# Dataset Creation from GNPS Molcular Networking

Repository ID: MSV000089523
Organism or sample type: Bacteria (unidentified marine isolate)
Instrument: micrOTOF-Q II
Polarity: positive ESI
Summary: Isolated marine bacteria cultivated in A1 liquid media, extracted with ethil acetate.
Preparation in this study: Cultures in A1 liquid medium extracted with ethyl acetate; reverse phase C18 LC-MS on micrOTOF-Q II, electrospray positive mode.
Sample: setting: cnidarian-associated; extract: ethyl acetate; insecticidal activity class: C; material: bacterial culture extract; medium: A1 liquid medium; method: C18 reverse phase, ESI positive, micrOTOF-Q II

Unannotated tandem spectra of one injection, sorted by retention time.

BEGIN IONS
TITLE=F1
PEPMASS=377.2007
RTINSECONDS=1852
103.0505 11
116.0528 100
119.0887 17
132.0777 16
263.1572 10
265.1689 12
299.2122 12
301.1521 14
305.1664 35
313.1696 17
329.1889 17
331.1504 16
331.2397 14
334.2567 14
338.2240 10
344.2273 24
345.1926 12
347.1584 37
359.2486 23
362.1867 70
363.1989 11
375.2607 47
END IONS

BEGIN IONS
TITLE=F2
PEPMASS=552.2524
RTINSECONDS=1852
105.0675 22
340.1931 9
353.2009 12
354.2099 9
355.2160 91
356.2205 37
357.2232 9
367.2129 6
368.2225 7
369.2286 22
370.2356 8
371.2478 86
372.2513 25
379.1289 55
380.1324 13
383.2501 8
385.2632 100
386.2664 32
536.2154 7
550.2341 27
550.6215 9
552.2452 24
END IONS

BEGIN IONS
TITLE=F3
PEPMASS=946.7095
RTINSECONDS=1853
157.1175 3
325.1166 3
347.2530 5
348.2520 3
377.2050 3
385.2666 18
387.2574 4
408.2926 3
423.4297 3
461.4558 4
502.3729 4
545.6079 8
555.5844 8
561.3526 4
573.5983 19
591.6062 100
592.5993 21
609.6195 5
632.6226 5
735.6450 27
736.6613 11
753.6512 54
END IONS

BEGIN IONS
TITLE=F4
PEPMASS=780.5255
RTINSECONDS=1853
174.1281 12
175.1299 3
272.1987 20
273.2178 2
334.7536 2
347.2457 100
348.0938 2
348.2511 23
349.2518 7
385.2662 7
387.2805 6
389.2326 2
401.2552 7
445.3161 2
482.3139 3
607.4025 7
608.3925 3
655.4695 4
656.4343 5
741.4171 2
762.4893 3
780.5222 94
END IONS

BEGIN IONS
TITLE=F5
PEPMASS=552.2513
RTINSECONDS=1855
339.1854 6
340.1925 11
353.2002 9
354.2068 6
355.2169 100
356.2222 41
357.2237 9
367.2168 5
368.2224 5
369.2307 19
370.2378 7
371.2483 95
372.2507 27
379.1282 31
380.1321 7
383.2471 6
385.2636 89
386.2677 30
387.2697 6
536.2184 7
550.2342 23
552.2470 26
END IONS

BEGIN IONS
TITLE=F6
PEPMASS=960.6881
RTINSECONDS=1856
95.0782 2
109.1040 1
133.0809 5
174.1250 1
309.2802 100
309.7184 2
310.2825 54
311.2859 11
345.2435 2
347.2441 2
353.3066 1
371.2478 2
385.2579 4
403.2817 2
441.3566 2
536.2191 2
553.2489 2
937.3499 1
944.6683 10
945.6554 3
946.6790 2
960.6873 17
END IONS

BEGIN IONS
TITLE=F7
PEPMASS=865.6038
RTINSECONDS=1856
96.0416 21
133.0812 29
284.2163 23
300.2262 25
305.7371 23
313.3157 35
318.1144 20
347.2430 49
348.2440 55
357.3315 26
385.2539 25
386.2657 23
387.2760 100
410.1519 21
438.8207 24
446.2624 22
463.2410 28
554.2570 21
562.4565 25
732.5786 24
739.3705 22
833.4919 25
END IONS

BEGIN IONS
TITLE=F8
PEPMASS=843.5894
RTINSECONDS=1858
115.0752 22
133.0847 66
276.1616 37
306.7277 25
309.2010 33
347.2477 84
348.2466 100
358.3306 21
364.1572 22
364.2932 25
365.2984 24
385.2592 34
387.2648 23
401.2640 21
411.3036 27
453.3224 21
598.3266 27
656.4585 24
835.5625 28
836.0589 83
836.2808 24
837.5242 22
END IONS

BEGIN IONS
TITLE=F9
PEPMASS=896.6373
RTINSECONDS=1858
95.0852 7
117.0908 9
145.0446 7
309.3216 6
313.2581 16
332.2914 8
344.2605 6
348.2465 9
369.2589 20
370.2637 21
371.2811 14
387.2745 64
388.2809 100
389.2849 62
401.2753 8
402.2904 16
403.2867 6
541.3860 7
550.3223 6
594.4185 6
621.3273 6
719.5421 8
END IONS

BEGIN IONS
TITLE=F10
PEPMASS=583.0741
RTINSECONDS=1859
353.2236 17
355.2076 21
356.2125 26
369.2100 17
371.2363 100
372.2396 29
383.2291 20
385.2223 50
386.2433 27
387.1841 25
399.2411 76
400.2492 28
401.2309 31
402.2227 17
403.2285 17
415.2435 16
417.2490 43
567.1901 23
568.1947 17
580.3938 17
580.5656 18
581.3517 17
END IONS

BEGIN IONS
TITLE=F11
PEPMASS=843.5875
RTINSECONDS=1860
133.0833 86
265.1621 37
274.1751 31
295.6759 32
306.7398 32
309.1918 48
313.3083 72
317.6933 36
347.2548 34
348.2455 75
353.2266 34
357.3376 26
358.3405 30
363.7852 24
365.2698 37
377.2155 26
471.0884 26
494.3108 26
835.5542 86
836.0678 53
836.5759 28
843.5753 100
END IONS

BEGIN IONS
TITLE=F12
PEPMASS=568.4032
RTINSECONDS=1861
133.0852 64
174.1274 18
283.1677 17
331.2122 75
353.2040 23
355.2032 23
369.2038 22
371.2133 50
377.2043 69
378.2035 24
383.2335 27
385.2298 58
386.2431 18
387.2469 17
397.2391 21
399.2481 55
401.2576 34
536.1836 16
542.3459 22
552.2130 21
566.2299 64
566.6159 100
END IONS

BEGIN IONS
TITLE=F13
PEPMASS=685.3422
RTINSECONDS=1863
117.0585 1
118.0633 5
132.0800 21
133.0835 2
144.0794 2
145.0874 2
159.1033 2
174.1301 100
175.1325 11
176.1348 1
345.2285 2
347.2480 53
348.2490 14
349.2533 2
502.3189 1
512.2181 4
513.2291 1
516.3456 2
518.3513 2
519.3528 2
683.3513 2
685.3386 20
END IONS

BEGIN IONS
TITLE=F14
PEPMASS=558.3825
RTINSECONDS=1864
118.0649 3
132.0794 9
174.1302 10
175.1317 1
313.1650 1
347.2455 2
355.2121 1
385.2585 2
470.2612 2
484.2719 3
485.2815 2
486.2828 3
500.3066 21
501.3066 8
502.3150 3
513.3105 2
526.3368 1
528.3323 7
529.3441 2
542.3494 2
556.3677 2
558.3832 100
END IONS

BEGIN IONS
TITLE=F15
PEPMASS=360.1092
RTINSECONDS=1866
115.0520 2
128.0617 1
159.0277 1
230.0255 3
247.9827 1
261.9955 1
263.0051 3
278.0312 77
279.0317 13
280.0267 5
303.1497 1
305.1640 1
360.1090 100
END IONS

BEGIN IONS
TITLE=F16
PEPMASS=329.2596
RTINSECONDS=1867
98.0946 19
105.0667 24
115.0550 37
144.0783 13
145.1221 13
157.0894 100
158.0962 20
160.0743 24
161.0853 59
172.0702 20
200.1052 42
258.1194 21
283.1292 16
285.1427 17
286.1508 29
295.2229 15
297.1488 13
299.2749 13
300.1612 22
301.1754 23
312.1541 14
327.3616 21
END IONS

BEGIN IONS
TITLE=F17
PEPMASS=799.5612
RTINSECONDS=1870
117.0909 8
133.0829 31
295.6862 9
309.1905 10
313.3063 11
319.7605 7
333.1869 5
339.7223 7
341.7740 9
342.2837 8
357.3375 17
358.3510 5
363.7869 9
385.7946 10
386.2944 5
393.2135 9
791.0536 17
791.5508 26
792.0475 23
792.5453 11
794.0095 5
799.5598 100
END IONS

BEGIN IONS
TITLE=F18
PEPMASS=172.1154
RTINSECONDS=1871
89.0297 86
91.0474 85
94.0605 45
102.0469 38
103.0629 55
106.0725 82
115.0572 49
116.0586 42
117.0570 41
117.0978 48
118.0604 43
128.0486 38
130.0707 70
132.0773 100
143.0631 52
144.0825 66
144.9825 5
END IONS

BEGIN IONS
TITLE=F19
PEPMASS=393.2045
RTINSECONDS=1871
91.0498 4
116.0514 100
117.0534 9
118.0648 5
123.0561 4
156.1447 5
172.1141 16
174.1241 4
204.0784 6
264.0555 5
293.1843 6
318.2044 4
320.2461 5
326.1746 5
326.6658 4
337.1603 7
376.1647 4
377.2139 4
377.2954 4
385.2560 7
391.1943 9
391.3197 15
END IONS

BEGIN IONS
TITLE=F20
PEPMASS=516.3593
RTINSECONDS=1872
106.0637 2
134.0955 9
333.1945 1
375.2426 3
376.2499 2
389.2524 3
391.2724 100
392.2764 29
393.2781 4
432.2902 1
516.3572 17
END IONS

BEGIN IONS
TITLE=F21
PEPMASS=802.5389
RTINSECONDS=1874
101.0604 20
117.0857 20
133.0787 16
174.1279 18
269.1863 16
270.7068 18
292.7200 55
314.7331 19
321.7524 24
322.2353 45
333.1820 19
337.2430 18
347.2331 25
349.2294 17
350.7545 19
351.2705 27
377.2193 16
380.7732 26
395.1846 16
419.3342 17
616.4338 17
802.5419 100
END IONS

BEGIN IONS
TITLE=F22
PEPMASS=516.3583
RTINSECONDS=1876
106.0642 2
134.0960 11
135.0962 2
361.2267 2
375.2433 3
376.2450 2
389.2625 2
390.2634 1
391.2737 100
392.2766 25
393.2767 5
516.3599 13
END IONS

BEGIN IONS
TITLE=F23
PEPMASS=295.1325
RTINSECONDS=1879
105.0605 1
106.0634 1
107.0870 1
107.9969 1
109.0072 1
117.0558 1
121.0968 1
124.0207 2
130.0643 1
132.0805 1
136.0241 2
137.0217 1
149.0204 1
150.0265 2
151.0295 1
163.0385 1
263.1564 3
264.1633 1
273.1810 1
293.2024 1
295.1301 100
END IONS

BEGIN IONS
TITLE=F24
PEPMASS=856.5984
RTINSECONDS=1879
123.0904 35
133.0827 54
250.8367 31
273.1712 51
283.2911 38
291.2004 37
305.1542 41
309.1934 43
341.3530 50
353.2198 51
354.8335 34
383.3377 100
401.2761 33
423.2997 40
471.3953 38
572.3526 33
576.3871 34
653.3904 33
777.5491 75
827.4471 35
848.5867 43
849.1212 35
END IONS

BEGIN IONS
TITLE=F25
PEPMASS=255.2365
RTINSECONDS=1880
115.0851 11
116.0604 18
130.1561 100
131.1610 12
195.9257 7
END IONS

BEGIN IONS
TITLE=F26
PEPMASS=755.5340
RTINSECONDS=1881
117.0891 7
133.0839 21
265.1681 4
295.6926 4
309.1913 4
313.3098 12
314.3120 3
317.7041 3
341.7787 8
342.2748 3
353.2158 3
357.3358 9
363.7892 6
364.2883 3
385.8027 3
634.8890 4
747.0154 33
747.5203 23
748.0235 13
749.5004 3
753.4593 3
755.5302 100
END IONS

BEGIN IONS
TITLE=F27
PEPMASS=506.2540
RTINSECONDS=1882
105.0676 24
116.0512 86
117.0542 8
118.0536 5
130.1549 6
172.1130 24
277.2072 3
294.1483 4
297.2791 7
301.1646 5
315.1925 4
355.2118 6
377.1075 7
379.2724 4
384.1934 16
385.2114 14
386.2191 4
402.1864 7
503.4135 5
504.3338 22
504.4550 29
506.2528 100
END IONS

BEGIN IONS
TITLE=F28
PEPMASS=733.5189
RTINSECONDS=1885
117.0882 7
133.0863 22
265.1693 8
313.3077 23
319.7656 6
341.7789 13
342.2759 6
347.2495 6
357.3368 17
363.7856 6
385.8053 6
387.2784 15
397.2422 7
591.5336 6
612.8772 8
613.3685 6
725.0038 37
725.5031 30
726.0067 11
727.4847 6
731.5026 16
733.5142 100
END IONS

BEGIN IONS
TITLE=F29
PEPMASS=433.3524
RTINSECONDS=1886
259.1910 16
283.1164 19
283.2624 100
284.2695 23
291.1862 19
308.2385 17
310.1550 14
327.1962 33
365.2994 24
371.2357 18
377.1801 21
387.2188 20
388.3001 16
393.2968 22
415.2552 41
416.2661 17
417.2458 26
418.1982 18
431.2514 33
431.3393 28
431.4371 32
433.3479 98
END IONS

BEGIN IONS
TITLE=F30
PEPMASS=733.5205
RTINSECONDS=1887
117.0909 10
133.0851 30
265.1661 5
295.6891 5
309.1926 5
313.3087 14
314.3111 4
319.7619 4
341.7783 10
353.2216 4
357.3359 13
363.7886 7
387.2747 5
388.2697 4
612.8738 9
613.3730 5
725.0032 36
725.5017 28
726.0050 15
727.4808 5
731.5053 11
733.5157 100
END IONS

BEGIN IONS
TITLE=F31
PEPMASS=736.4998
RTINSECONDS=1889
117.0908 12
133.0844 41
134.0859 5
265.1648 6
313.3098 18
314.3132 5
341.7728 9
342.2789 6
357.3404 10
363.7874 7
364.2854 6
613.3717 6
725.0087 17
725.5059 37
726.0083 12
726.5049 9
727.4785 7
727.9886 6
733.5170 45
734.0188 100
734.5176 47
736.4934 34
END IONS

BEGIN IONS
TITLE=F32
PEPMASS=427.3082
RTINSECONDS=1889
353.2013 3
355.2109 3
356.2057 2
367.2088 3
369.2386 4
380.2285 8
381.2308 10
382.2365 9
383.2396 2
384.2495 2
394.2306 5
395.2456 16
396.2627 6
397.2612 20
398.2549 6
409.2548 3
410.2690 2
411.2725 14
412.2729 6
413.2947 2
425.2918 46
427.3098 100
END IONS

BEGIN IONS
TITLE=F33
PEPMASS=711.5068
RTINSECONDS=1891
117.0913 12
133.0858 34
265.1643 9
295.6913 12
309.1922 12
313.3092 24
319.7629 10
322.2382 7
341.7721 18
342.2755 10
353.2158 11
357.3372 18
363.7863 13
364.2899 9
385.8011 9
397.2428 7
590.8690 12
591.3636 10
702.9910 47
703.4930 41
703.9942 17
711.5009 100
END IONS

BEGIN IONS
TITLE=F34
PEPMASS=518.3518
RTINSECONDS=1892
106.0648 8
117.0562 5
118.0638 31
130.0650 4
131.0698 5
132.0801 76
133.0842 5
134.0956 10
144.0795 11
145.0872 13
146.0969 6
158.0947 5
159.1036 10
174.1291 100
175.1330 7
345.2322 6
411.2741 5
461.2929 4
462.2953 4
504.3364 36
505.3355 14
518.3519 75
END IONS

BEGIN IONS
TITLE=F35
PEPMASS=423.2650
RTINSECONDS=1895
103.0733 1
111.1148 2
130.0209 4
131.0277 12
133.0852 1
143.0846 1
271.2530 4
282.2210 1
295.1840 5
329.3027 6
341.1869 51
342.1915 7
343.1881 4
380.2251 2
383.1929 1
387.2730 2
395.2417 3
405.3472 6
406.3519 2
407.3274 1
421.3566 4
423.2699 100
END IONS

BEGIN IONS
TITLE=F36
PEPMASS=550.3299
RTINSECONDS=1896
106.0646 5
118.0641 19
132.0797 57
133.0828 6
134.0959 8
144.0799 7
145.0891 9
158.0984 6
159.1044 9
174.1295 100
175.1338 11
315.1859 4
331.2161 16
332.2187 4
377.2100 5
504.3346 6
506.3489 4
535.3530 19
536.3595 5
548.3128 22
548.5958 7
550.3248 35
END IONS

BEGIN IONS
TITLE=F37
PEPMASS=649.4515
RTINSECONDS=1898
107.0900 2
118.0639 3
132.0804 6
134.0928 2
174.1286 12
175.1307 2
269.7147 2
271.2131 2
306.7395 2
307.2497 2
309.2775 37
310.2793 5
347.2478 3
349.2527 2
351.2361 5
352.2516 2
524.3617 22
525.3650 8
526.3599 3
635.4603 6
647.4422 4
649.4457 100
END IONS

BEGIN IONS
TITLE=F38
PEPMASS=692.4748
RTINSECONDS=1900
117.0891 26
133.0860 49
265.1650 13
309.1891 17
309.2762 17
311.2892 15
313.3102 41
314.3138 15
341.7761 17
353.2205 16
357.3353 25
568.8514 12
569.3530 17
680.9788 19
681.4741 55
681.9816 28
682.4761 11
683.4551 13
689.4863 37
689.9936 100
690.4894 48
692.4684 56
END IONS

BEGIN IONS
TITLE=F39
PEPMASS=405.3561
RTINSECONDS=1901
109.1038 10
121.0602 11
262.1523 16
274.1519 18
283.2561 13
290.1897 15
318.2167 56
318.3292 11
319.2253 17
334.2206 100
335.2184 21
348.2684 22
351.1094 30
354.1862 10
357.2122 11
362.2460 10
363.2754 11
370.2486 16
374.2961 11
387.2355 11
388.2710 10
403.3075 28
END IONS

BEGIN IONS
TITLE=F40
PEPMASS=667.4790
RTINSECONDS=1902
117.0899 31
133.0847 100
265.1621 21
283.2605 50
295.6922 12
309.1903 24
311.2919 67
312.2943 14
313.3073 62
314.3098 15
341.7727 18
353.2138 20
357.3342 58
363.7889 17
397.2411 21
441.2737 15
546.8326 26
547.3373 13
658.9618 65
659.4641 42
659.9630 23
667.4752 80
END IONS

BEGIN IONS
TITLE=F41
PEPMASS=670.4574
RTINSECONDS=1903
117.0900 24
133.0857 80
283.2602 45
284.2601 12
309.1879 20
311.2922 50
312.2947 12
313.3070 33
341.7757 12
353.2160 17
357.3376 33
397.2419 14
546.8368 12
547.3365 16
658.9619 17
659.4603 42
659.9688 20
661.4406 13
667.4762 23
667.9762 50
668.6165 100
670.4517 23
END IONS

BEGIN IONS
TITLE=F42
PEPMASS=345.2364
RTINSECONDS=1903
93.0447 18
105.0704 26
106.0638 23
117.0568 17
118.0647 100
132.0786 29
141.0820 17
145.1229 18
146.0918 16
174.1219 59
201.0773 17
257.1006 26
271.2343 26
273.1441 17
313.1640 39
315.1825 42
317.2108 34
318.2395 18
327.2012 33
330.7217 16
331.2206 25
343.2809 29
END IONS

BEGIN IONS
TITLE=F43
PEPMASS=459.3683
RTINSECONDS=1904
130.0596 13
286.2132 10
287.1334 13
292.2180 11
309.2807 43
310.2820 10
315.1868 10
333.1982 14
362.2160 10
372.2553 13
373.2686 13
396.2487 10
401.2168 18
409.2610 14
411.2639 11
425.3061 21
427.3044 21
443.2422 11
456.4337 22
457.3348 70
457.4500 100
457.7842 10
END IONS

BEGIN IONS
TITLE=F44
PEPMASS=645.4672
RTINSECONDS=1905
101.0569 68
117.0879 31
133.0832 51
174.1291 32
265.1660 33
309.1894 38
313.3101 100
314.3173 32
327.1989 35
330.2072 35
343.2233 35
357.3411 73
363.7874 29
397.2482 28
415.2471 39
425.1067 83
524.3597 58
524.8257 41
626.4870 31
636.9395 34
642.5148 27
643.4949 51
END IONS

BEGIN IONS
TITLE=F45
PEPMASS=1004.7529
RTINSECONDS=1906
99.0761 3
115.0797 3
117.0805 2
157.1213 1
291.2111 1
309.2356 1
331.2446 3
332.2505 2
341.3442 1
347.2491 2
349.2629 1
385.2225 1
389.2703 2
407.3104 1
460.3496 1
475.2673 1
543.8016 1
646.2167 2
845.7177 1
987.7038 2
988.7192 2
1004.7421 100
END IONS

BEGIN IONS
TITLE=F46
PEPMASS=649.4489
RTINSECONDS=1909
117.0876 2
118.0643 2
132.0797 9
133.0828 9
174.1284 22
254.1434 3
300.2206 3
309.2794 5
313.3094 5
322.2382 3
333.1855 3
344.2523 2
357.3322 2
377.2126 5
421.2413 4
524.3623 34
525.3615 13
526.3658 4
639.4173 2
646.4604 3
647.9409 7
649.4449 100
END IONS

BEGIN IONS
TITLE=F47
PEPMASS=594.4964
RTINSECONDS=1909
116.0458 24
118.0648 33
132.0776 41
133.0803 33
145.1208 100
174.1281 37
329.1947 43
331.2152 62
344.2093 36
345.2235 23
377.2065 96
392.1632 33
393.1924 44
397.2657 31
407.1689 38
451.3655 26
564.2410 25
568.3671 23
575.4198 22
581.4490 50
592.3793 36
592.5563 29
END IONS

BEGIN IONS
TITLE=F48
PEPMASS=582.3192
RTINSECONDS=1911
116.0512 27
118.0624 15
132.0799 37
133.0821 5
144.0804 3
145.0885 5
158.0962 4
159.1030 5
172.1162 15
174.1301 100
175.1315 14
331.2144 8
345.1411 11
346.1459 4
347.1551 6
363.1551 9
377.2050 12
378.1759 72
379.1796 19
380.1770 5
393.1981 43
394.2005 11
END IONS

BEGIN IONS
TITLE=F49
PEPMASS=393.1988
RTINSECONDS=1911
107.0751 3
158.1021 3
271.1215 7
276.1285 3
297.1375 4
313.1723 5
315.1165 5
316.1414 4
329.1046 16
330.1013 6
334.2201 3
338.1665 3
345.1407 11
346.1479 7
361.2419 3
363.1441 5
364.2491 3
375.3301 3
378.1715 100
379.1784 24
387.2815 3
391.2957 9
END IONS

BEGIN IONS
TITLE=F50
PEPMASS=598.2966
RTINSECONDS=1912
106.0635 8
118.0652 19
131.0724 7
132.0802 35
133.0855 11
145.1058 8
159.1042 6
174.1297 100
175.1315 14
329.1929 10
331.2104 18
332.2141 6
371.2298 10
377.2072 8
392.1556 6
394.1607 10
409.1948 8
410.2029 7
581.4684 11
596.3828 8
596.5043 6
596.5865 5
END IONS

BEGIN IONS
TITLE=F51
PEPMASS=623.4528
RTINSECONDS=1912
111.1146 13
117.0904 36
133.0852 100
265.1646 20
283.1745 13
309.1906 24
311.2434 13
313.3084 61
327.2023 13
341.7764 19
353.2173 30
357.3355 35
363.7855 13
371.2343 19
397.2430 22
441.2762 11
494.2991 12
502.8121 16
614.9376 22
615.4373 19
615.9349 13
623.4615 11
END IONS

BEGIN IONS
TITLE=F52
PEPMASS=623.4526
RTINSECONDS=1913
117.0873 36
133.0856 100
265.1636 23
289.2343 13
309.1910 31
313.3069 76
314.3142 18
327.2009 15
341.7755 14
353.2139 26
357.3355 52
358.3414 18
363.7921 13
371.2428 26
397.2472 17
494.2997 24
502.8148 23
503.3136 13
591.3669 13
614.9372 22
615.4319 19
623.4481 24
END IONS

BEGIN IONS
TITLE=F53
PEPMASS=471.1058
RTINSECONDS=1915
116.0503 12
128.1508 2
160.1122 3
263.1627 2
268.0246 2
286.0306 4
286.2464 2
288.0338 2
309.0456 2
356.3266 2
395.2105 5
396.2252 4
411.2387 14
412.2588 2
412.3940 2
427.2745 2
441.2919 2
443.2724 9
468.4525 30
468.9936 2
469.4548 14
471.1050 100
END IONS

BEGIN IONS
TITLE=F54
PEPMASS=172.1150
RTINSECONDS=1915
91.0479 100
102.0503 69
103.0476 31
115.0892 55
116.0633 97
116.8793 7
117.0540 98
118.0279 15
128.0649 81
130.0706 45
132.0687 55
143.0607 64
144.0841 76
END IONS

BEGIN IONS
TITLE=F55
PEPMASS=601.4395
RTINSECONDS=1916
117.0888 29
133.0862 100
265.1667 25
269.2804 17
309.1897 39
313.3107 94
319.7648 17
327.1967 19
353.2140 40
357.3400 68
358.3365 20
369.2273 23
371.2336 23
397.2438 27
415.2512 27
441.2713 25
472.2976 24
547.3167 32
573.3524 17
591.3609 19
592.9337 18
601.4437 18
END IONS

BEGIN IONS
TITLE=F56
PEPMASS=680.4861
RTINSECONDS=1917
97.0964 18
109.0978 25
111.1140 20
117.0902 36
133.0844 100
265.1656 30
295.6896 21
297.2810 32
309.1904 26
339.3236 59
353.2156 22
354.7852 24
376.7975 33
383.3520 52
397.2458 24
538.3326 18
546.8397 37
547.3458 27
671.9692 90
672.4731 74
672.9774 21
680.4796 94
END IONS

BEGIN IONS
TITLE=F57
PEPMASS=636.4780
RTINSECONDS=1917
101.0554 5
117.0926 22
118.0961 4
262.1914 4
283.2641 85
284.2640 14
291.2173 16
297.2757 32
299.2108 7
311.2918 100
312.2973 16
313.2997 4
349.2589 13
388.2769 4
407.2994 13
425.3185 4
465.3383 9
483.3585 4
513.2775 4
523.3895 5
623.4748 8
634.4295 7
END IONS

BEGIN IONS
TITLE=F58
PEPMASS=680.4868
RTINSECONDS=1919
95.0831 15
97.0959 19
109.1029 19
111.1158 33
117.0881 30
133.0837 86
265.1628 23
295.2955 17
295.6893 24
309.1933 29
339.3227 52
353.2237 24
376.7976 32
383.3504 38
384.3520 15
397.2384 20
546.8359 32
547.3430 21
671.9703 66
672.4716 61
672.9782 27
680.4788 100
END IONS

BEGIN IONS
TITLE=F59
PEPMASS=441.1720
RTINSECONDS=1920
100.0714 13
156.1405 100
270.2299 29
284.2296 14
298.2519 19
300.2999 16
315.1967 14
315.2633 14
344.3201 18
347.2583 14
356.3408 21
360.6981 13
378.2060 14
381.2122 16
383.7372 13
385.2315 19
393.2788 13
411.2541 16
438.4038 47
439.2845 40
439.3988 62
441.1672 21
END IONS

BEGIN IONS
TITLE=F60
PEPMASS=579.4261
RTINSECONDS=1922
116.0524 6
117.0875 4
133.0851 18
177.1176 3
265.1603 5
269.2852 2
283.1771 2
309.1927 6
313.3066 9
327.2000 3
345.1497 6
353.2220 5
357.3334 6
361.1753 4
363.1500 25
378.1748 100
379.1780 10
391.1855 8
393.2020 18
397.2411 4
450.2744 3
547.3384 3
END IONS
